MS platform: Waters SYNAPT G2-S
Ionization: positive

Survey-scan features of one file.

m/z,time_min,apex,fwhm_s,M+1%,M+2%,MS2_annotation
592.807,4.67,2.4e4,17,81,-,
819.716,4.67,1.4e4,12,-,-,
528.822,4.67,1.4e4,17,-,-,
615.346,4.67,1.3e4,17,74,-,
410.567,4.67,1.2e4,17,67,-,
687.770,4.81,1.3e4,26,-,-,
530.280,4.90,1.8e4,12,-,-,
304.175,4.96,2.0e5,17,-,-,
675.772,5.02,4.0e4,30,78,-,
664.782,5.02,3.5e4,25,70,-,
207.113,5.02,2.1e4,16,-,-,
261.131,5.10,2.2e5,12,-,-,
132.102,5.10,2.0e4,12,-,-,
283.125,5.10,1.3e4,12,-,-,
244.117,5.10,1.1e4,12,-,-,
136.062,5.24,1.4e5,17,-,-,C5H6N5+
298.096,5.24,1.2e5,17,-,-,
305.157,5.39,7.1e4,12,14,-,
622.321,5.39,2.0e4,16,7,-,
622.071,5.39,1.6e4,12,84,-,
279.685,5.45,1.7e4,26,34,-,
654.339,5.51,1.4e4,21,-,-,
295.093,5.60,1.8e4,12,-,-,C14H12N6O3 [M+H-H2O]+
246.170,5.66,2.4e4,26,-,-,
541.264,5.66,1.2e4,21,-,-,
511.265,5.66,1.2e4,38,-,-,
305.157,5.74,8.0e4,17,13,-,
786.161,5.95,2.9e4,26,34,-,
439.100,5.95,2.0e4,35,20,-,
348.069,5.95,2.0e4,26,15,-,
808.142,5.95,1.7e4,26,-,-,
136.062,5.95,1.3e4,26,-,-,
622.320,5.95,1.3e4,12,-,-,
678.287,6.01,1.1e4,25,-,-,
435.204,6.09,1.9e4,21,-,-,
685.006,6.09,1.1e4,17,68,-,
457.110,6.24,2.0e4,17,-,-,C17H22N4O9P+
479.092,6.24,1.2e4,14,-,-,
285.097,6.30,2.2e4,51,20,-,C14H13N4O3+
327.200,6.44,3.1e5,12,-,-,
